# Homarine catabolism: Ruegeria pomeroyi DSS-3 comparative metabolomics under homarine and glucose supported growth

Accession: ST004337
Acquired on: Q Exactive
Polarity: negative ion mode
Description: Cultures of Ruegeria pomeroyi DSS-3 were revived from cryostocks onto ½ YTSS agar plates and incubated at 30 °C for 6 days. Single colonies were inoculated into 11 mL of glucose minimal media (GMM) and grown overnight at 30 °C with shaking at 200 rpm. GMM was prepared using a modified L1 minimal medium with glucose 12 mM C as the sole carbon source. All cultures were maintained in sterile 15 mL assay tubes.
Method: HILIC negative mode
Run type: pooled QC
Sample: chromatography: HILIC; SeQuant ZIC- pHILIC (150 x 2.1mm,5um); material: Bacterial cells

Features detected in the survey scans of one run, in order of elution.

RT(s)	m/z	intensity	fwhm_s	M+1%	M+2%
692	146.1368	7.6e4	1	-	-
693	92.0241	3.2e5	1	-	-
693	68.0129	3.1e5	1	-	-
693	82.0398	3.0e5	1	-	-
693	136.0505	2.6e5	1	-	-
693	121.0507	2.5e5	1	-	-
693	134.0348	2.1e5	1	-	-
693	122.0347	2.0e5	1	-	-
693	107.0432	1.9e5	1	-	-
693	61.0171	1.9e5	3	-	-
693	131.0353	1.8e5	1	-	-
693	65.9972	1.7e5	3	-	-
693	159.0666	1.7e5	1	-	-
693	196.9027	1.7e5	16	-	-
693	118.0398	1.7e5	1	-	-
693	133.0508	1.6e5	2	-	-
693	107.0238	1.5e5	2	-	-
693	108.0190	1.4e5	1	-	-
693	111.0551	1.3e5	3	-	-
693	95.0238	1.2e5	1	-	-
693	147.0664	1.1e5	1	-	-
693	121.0395	1.0e5	1	-	-
693	138.0662	9.8e4	3	-	-
693	90.0085	9.7e4	3	-	-
693	172.0619	9.6e4	2	-	-
693	144.0557	8.4e4	3	-	-
693	134.0712	8.2e4	3	-	-
693	192.9106	2.1e5	49	-	-
693	214.0800	8.8e4	114	-	-
694	217.0824	9.5e4	9	-	-
695	143.9145	6.9e4	10	-	-
696	61.0172	1.3e5	2	-	-
697	237.1241	6.9e4	16	-	-
698	117.9274	3.4e5	9	-	-
700	61.0165	8.3e4	5	-	-
701	208.9340	6.4e4	10	-	-
701	99.9245	1.4e5	57	-	-
702	117.9274	3.1e5	8	-	-
704	66.0085	1.0e5	2	-	-
704	61.0163	9.3e4	2	-	-
705	343.9946	3.3e5	12	14	-
705	173.9566	2.9e5	63	-	-
706	122.0348	1.1e5	4	-	-
706	138.0662	6.9e4	6	-	-
706	117.0180	6.1e4	15	-	-
708	500.2020	7.2e4	13	-	-
708	115.0388	3.0e5	5	-	-
708	75.0075	2.6e5	2	-	-
708	142.0499	1.1e5	10	-	-
709	117.9274	3.2e5	2	-	-
709	61.0166	1.2e5	5	-	-
710	155.9459	9.9e4	57	-	-
710	115.0388	3.4e5	2	-	-
711	91.0289	3.3e5	16	-	-
711	75.0075	2.7e5	2	-	-
711	121.0507	1.4e5	10	-	-
711	66.0084	8.9e4	1	-	-
711	93.0081	6.6e4	4	-	-
711	120.0555	2.1e5	37	-	-
711	61.0165	1.2e5	3	-	-
711	189.0774	6.9e4	7	-	-
711	198.0778	6.2e4	2	-	-
711	471.0846	1.2e5	11	-	-
711	399.1543	6.1e4	10	-	-
712	115.0388	3.3e5	4	7	-
712	75.0075	2.9e5	4	-	-
712	352.1456	2.5e5	12	-	-
712	117.9274	2.8e5	2	-	-
712	88.0391	1.5e5	9	-	-
713	122.0348	1.2e5	9	-	-
713	90.0085	6.3e4	1	-	-
713	416.1446	3.8e5	13	-	-
713	375.1308	1.1e5	12	-	-
714	61.0167	9.2e4	1	-	-
715	117.9274	3.1e5	7	-	-
715	486.1862	1.0e5	9	-	-
715	91.0289	3.0e5	8	-	-
715	121.0432	1.1e5	2	-	-
717	75.0075	2.7e5	3	-	-
717	96.9835	1.1e5	57	-	-
718	147.0288	3.4e5	15	-	-
718	235.9531	3.5e5	75	-	-
718	313.9308	2.3e5	58	23	-
718	233.9237	6.8e4	38	-	-
719	75.0075	2.9e5	2	-	-
719	174.9538	2.1e5	60	-	-
719	114.9328	1.5e5	121	-	-
720	292.8913	1.6e5	49	-	-
720	118.9257	9.5e4	44	-	-
720	174.0398	7.0e4	11	-	-
720	311.9015	6.5e4	23	-	-
721	122.0348	1.2e5	6	-	-
721	66.0085	1.0e5	1	-	-
722	61.0174	1.0e5	2	-	-
722	75.0075	2.8e5	3	-	-
722	61.0166	1.3e5	1	-	-
723	87.0438	7.5e4	27	-	-
723	137.0345	6.0e4	4	-	-
723	156.9430	7.1e4	61	-	-
723	171.0055	6.7e4	9	-	-
724	232.9242	3.5e5	58	-	-
725	274.1044	2.4e5	10	-	-
726	91.0289	3.7e5	8	-	-
726	66.0085	9.9e4	2	-	-
726	65.9972	9.1e4	6	-	-
726	138.0662	8.0e4	12	-	-
726	310.9019	2.2e5	54	-	-
726	61.0174	8.7e4	2	-	-
728	98.9477	1.7e5	4	-	-
728	61.0167	1.2e5	3	-	-
729	117.9274	2.9e5	11	-	-
729	194.9391	1.9e5	95	-	-
729	77.0533	2.1e5	7	-	-
729	120.0369	6.6e4	7	-	-
730	66.0085	1.0e5	2	-	-
730	111.0187	6.5e4	3	-	-
730	90.0085	6.1e4	3	-	-
730	77.9683	8.5e4	29	-	-
731	75.0075	3.1e5	12	-	-
731	117.9274	2.8e5	5	-	-
732	61.0167	6.2e4	4	-	-
732	73.0282	1.3e5	13	-	-
732	105.9881	8.1e4	52	-	-
732	102.0263	6.8e4	10	-	-
732	98.9477	1.6e5	6	-	-
732	214.0812	9.6e4	2	-	-
734	61.0164	1.6e5	1	-	-
735	136.9903	1.9e5	8	-	-
735	61.0006	1.1e5	17	-	-
735	61.0167	1.4e5	2	-	-
736	91.0288	3.4e5	3	-	-
736	66.0084	9.2e4	1	-	-
736	88.0027	6.0e4	24	-	-
736	96.9761	3.8e5	11	-	-
736	75.0075	2.8e5	4	-	-
736	96.9684	1.5e5	63	-	-
736	167.9962	6.1e4	8	-	-
737	117.9274	2.8e5	2	-	-
737	80.9639	1.9e5	232	-	-
737	98.9478	1.7e5	31	-	-
737	186.0777	1.0e5	11	-	-
737	118.9257	9.0e4	59	-	-
737	96.9588	8.2e4	17	-	-
738	61.0174	1.1e5	2	-	-
739	91.0288	3.8e5	3	-	-
739	177.0772	7.2e4	7	-	-
739	61.0166	1.7e5	2	-	-
739	166.9952	6.6e4	7	-	-
739	75.0075	2.5e5	2	-	-
740	124.0504	1.5e5	8	-	-
741	65.0132	2.6e5	8	-	-
741	105.0445	2.3e5	7	-	-
741	82.0285	2.2e5	47	-	-
741	68.0129	2.1e5	4	-	-
741	136.0505	2.0e5	7	-	-
741	134.0348	1.8e5	6	-	-
741	122.0347	1.7e5	3	-	-
741	163.0616	1.7e5	6	-	-
741	86.0234	1.5e5	99	-	-
741	110.0347	1.5e5	7	-	-
741	159.0666	1.4e5	5	-	-
741	95.0238	1.3e5	6	-	-
741	65.9972	1.3e5	3	-	-
741	66.0084	1.3e5	3	-	-
741	147.0665	1.0e5	4	-	-
741	138.0662	1.0e5	6	-	-
741	189.0773	8.0e4	3	-	-
741	93.0081	7.6e4	5	-	-
741	149.0458	7.0e4	5	-	-
741	111.0187	6.6e4	5	-	-
741	198.0778	6.1e4	9	-	-
741	145.0509	3.5e5	6	8	-
741	92.0241	2.8e5	7	-	-
741	120.0555	2.3e5	4	-	-
741	121.0507	2.1e5	5	-	-
741	131.0352	2.1e5	4	-	-
741	148.0505	2.1e5	6	-	-
741	130.0399	1.9e5	3	-	-
741	171.0667	1.8e5	5	-	-
741	118.0398	1.6e5	5	-	-
741	123.0552	1.5e5	46	-	-
741	133.0508	1.5e5	7	-	-
741	157.0510	1.4e5	6	-	-
741	150.0662	1.4e5	6	-	-
741	107.0238	1.2e5	4	-	-
741	175.0617	9.9e4	5	-	-
741	108.0190	9.5e4	7	-	-
741	162.0663	9.1e4	5	-	-
741	121.0395	8.9e4	5	-	-
741	146.0713	8.2e4	5	-	-
741	144.0556	8.1e4	4	-	-
741	90.0085	7.9e4	4	-	-
741	172.0619	7.3e4	4	-	-
741	133.0396	6.4e4	3	-	-
742	122.0347	1.4e5	2	-	-
742	111.0551	1.3e5	7	-	-
742	125.0344	8.5e4	5	-	-
742	69.0081	6.4e4	4	-	-
742	152.0455	6.0e4	3	-	-
742	93.0333	7.9e4	38	-	-
743	234.9321	7.2e4	19	-	-
744	117.9274	2.9e5	11	-	-
746	90.9701	1.7e5	53	-	-
746	61.0165	8.6e4	3	-	-
746	105.9881	7.7e4	59	-	-
746	96.9761	3.3e5	2	-	-
746	275.1248	1.7e5	9	-	-
750	138.0662	8.4e4	18	-	-
750	93.0081	6.3e4	9	-	-
751	91.0289	3.5e5	7	-	-
751	108.0191	8.4e4	6	-	-
751	117.9274	2.6e5	10	-	-
751	61.0164	1.5e5	3	-	-
751	214.0814	7.3e4	2	-	-
752	101.0231	8.1e4	31	-	-
752	91.0289	3.5e5	9	-	-
752	61.0170	1.3e5	2	-	-
752	122.0348	1.2e5	7	-	-
752	61.0181	9.5e4	1	-	-
753	61.0165	9.8e4	2	-	-
754	96.9761	3.0e5	8	-	-
754	75.0075	2.5e5	12	-	-
754	87.0438	7.1e4	14	-	-
754	122.0347	1.2e5	1	-	-
756	61.0165	1.3e5	3	-	-
758	61.0169	1.7e5	1	-	-
758	90.0085	6.3e4	3	-	-
759	132.0556	3.8e5	3	-	-
759	96.9762	2.9e5	8	-	-
760	121.0283	1.3e5	10	-	-
760	93.0333	7.0e4	9	-	-
761	117.9274	2.1e5	7	-	-
761	61.0174	1.0e5	3	-	-
762	103.0024	1.6e5	10	-	-
762	375.1309	1.4e5	13	-	-
763	122.0347	1.2e5	1	-	-
763	416.1446	3.8e5	12	-	-
763	471.0846	9.5e4	12	-	-
764	61.0165	1.1e5	2	-	-
764	352.1457	2.3e5	12	-	-
765	96.9761	2.8e5	2	-	-
765	61.0166	1.6e5	3	-	-
765	87.0438	7.1e4	22	-	-
765	95.9789	3.7e5	3	-	-
765	91.0289	3.9e5	8	-	-
765	122.0348	1.6e5	1	-	-
765	61.0171	8.5e4	5	-	-
767	95.9788	3.6e5	1	-	-
767	75.0075	2.5e5	7	-	-
767	101.0595	6.9e4	10	-	-
767	117.9274	2.0e5	2	-	-
768	96.9761	2.3e5	5	-	-
768	134.0165	1.5e5	9	-	-
768	91.0289	3.2e5	1	-	-
769	117.9274	2.2e5	6	-	-
769	122.0348	1.4e5	7	-	-
769	95.9789	3.5e5	2	-	-
770	115.0024	2.5e5	12	-	-
771	61.0166	1.1e5	1	-	-
771	95.9788	3.5e5	2	-	-
771	89.0231	6.1e4	11	-	-
773	65.0132	2.4e5	10	-	-
773	66.0084	1.2e5	2	-	-
774	122.9663	6.6e4	16	-	-
774	95.9789	3.6e5	4	-	-
774	61.0163	1.2e5	2	-	-
774	130.0399	1.0e5	2	-	-
774	152.9853	1.3e5	8	-	-
775	61.0170	1.7e5	2	-	-
775	482.1017	6.3e4	13	-	-
775	75.0075	2.2e5	6	-	-
775	90.9701	1.7e5	43	-	-
777	61.0167	8.0e4	2	-	-
777	96.9761	2.5e5	7	-	-
777	130.0399	1.3e5	9	9	-
777	90.0085	7.7e4	8	-	-
778	132.0556	3.8e5	2	-	-
778	95.9789	3.4e5	6	-	-
780	96.9761	2.4e5	2	-	-
781	61.0170	8.6e4	2	-	-
783	95.9789	3.4e5	4	-	-
784	96.9761	2.4e5	3	-	-
786	96.9761	2.1e5	1	-	-
786	82.0285	2.1e5	25	-	-
786	120.0555	2.1e5	48	-	-
786	105.0445	1.9e5	28	-	-
786	136.0505	1.6e5	10	-	-
786	122.0347	1.6e5	5	-	-
786	68.0129	1.5e5	6	-	-
786	66.0084	8.9e4	4	-	-
786	149.0458	6.9e4	4	-	-
786	101.0595	7.1e4	31	-	-
787	98.9477	1.5e5	23	-	-
787	95.9788	3.2e5	1	-	-
787	96.9761	2.0e5	1	-	-
787	61.0165	1.1e5	1	-	-
787	75.0075	2.3e5	15	-	-
788	93.0333	7.3e4	41	-	-
788	117.9274	2.2e5	11	-	-
789	96.9761	2.3e5	3	-	-
790	95.9789	3.2e5	4	-	-
790	96.9761	2.2e5	1	-	-
790	96.9588	1.4e5	25	-	-
791	92.0241	2.2e5	2	-	-
792	146.9649	2.8e5	55	-	-
792	130.0399	1.7e5	12	-	-
792	144.0556	6.0e4	2	-	-
793	75.0075	2.3e5	4	-	-
793	61.0166	1.4e5	2	-	-
793	98.9477	1.3e5	5	-	-
794	96.9761	2.0e5	1	-	-
795	100.9843	1.1e5	103	-	-
795	162.9591	8.4e4	33	-	-
796	96.9761	2.3e5	2	-	-
796	117.9274	2.1e5	3	-	-
796	98.9478	1.3e5	8	-	-
796	95.9789	3.0e5	5	-	-
797	96.9761	2.0e5	2	-	-
797	115.0752	8.6e4	4	-	-
799	61.0173	8.1e4	3	-	-
799	61.0166	1.2e5	2	-	-
799	117.9274	2.1e5	5	-	-
800	99.0187	9.7e4	49	-	-
800	100.9843	1.1e5	39	-	-
801	96.9761	1.9e5	4	-	-
801	92.0241	2.2e5	14	-	-
801	136.0505	1.6e5	11	-	-
801	66.0085	1.1e5	3	-	-
801	90.0085	9.3e4	1	-	-
801	189.0774	7.0e4	15	-	-
801	82.0398	1.5e5	15	-	-
801	122.0348	1.5e5	6	-	-
801	122.9664	7.9e4	44	-	-
801	93.0081	7.6e4	5	-	-
802	96.9761	2.0e5	5	-	-
803	95.9789	3.0e5	3	-	-
804	122.0347	1.1e5	2	-	-
804	117.9274	2.2e5	3	-	-
805	162.9591	8.4e4	22	-	-
806	117.9274	2.0e5	5	-	-
806	95.9788	2.9e5	2	-	-
806	96.9588	2.0e5	13	-	-
806	61.0163	1.1e5	1	-	-
807	61.0166	2.2e5	3	-	-
808	96.9588	2.5e5	3	-	-
808	90.9701	1.9e5	20	-	-
810	117.9274	2.1e5	12	-	-
811	171.9904	2.7e5	8	-	-
811	91.0289	2.6e5	5	-	-
812	96.9588	2.8e5	4	-	-
812	61.0166	1.9e5	1	-	-
812	367.0356	2.0e5	14	-	-
813	82.0285	1.7e5	8	-	-
813	82.0398	1.3e5	2	-	-
813	108.0190	6.4e4	11	-	-
814	95.9789	2.8e5	7	-	-
814	96.9761	1.9e5	2	-	-
815	91.0289	2.9e5	16	-	-
816	90.9700	1.8e5	27	-	-
817	259.0222	1.3e5	12	-	-
818	96.9761	1.8e5	5	-	-
818	61.0162	6.4e4	1	-	-
820	61.0167	9.0e4	2	-	-
822	96.9761	1.8e5	3	-	-
822	95.9789	2.6e5	11	-	-
822	61.0171	9.4e4	1	-	-
825	158.9335	6.8e4	9	-	-
826	95.0238	6.9e4	2	-	-
826	117.9274	2.3e5	8	-	-
826	61.0166	1.1e5	3	-	-
827	81.0445	3.8e5	3	-	-
827	96.9761	1.8e5	4	-	-
827	61.0174	9.6e4	3	-	-
827	238.8910	6.6e4	7	-	-
828	90.0085	6.7e4	3	-	-
828	108.0191	5.9e4	3	-	-
828	91.0288	3.1e5	4	-	-
828	107.0431	9.7e4	10	-	-
828	149.0081	7.8e4	12	-	-
828	118.9257	7.1e4	30	-	-
829	192.9106	9.4e4	7	-	-
829	196.9026	6.9e4	6	-	-
829	270.9252	2.2e5	10	-	-
830	88.9867	2.0e5	4	-	-
830	252.9144	2.6e5	8	-	-
830	117.9274	2.0e5	9	-	-
831	118.9408	3.4e5	9	-	-
831	409.0007	6.9e4	11	-	-
832	98.9478	1.5e5	35	-	-
832	66.0084	9.2e4	3	-	-
832	336.8586	8.2e4	11	-	-
834	61.0171	2.3e5	3	-	-
835	88.0027	7.0e4	20	-	-
836	101.0595	6.9e4	40	-	-
837	139.9728	7.3e4	3	-	-
837	142.9805	6.6e4	7	-	-
838	61.0164	2.5e5	3	-	-
838	61.0168	3.3e5	1	-	-
838	134.0349	1.9e5	2	-	-
838	66.0084	1.6e5	1	-	-
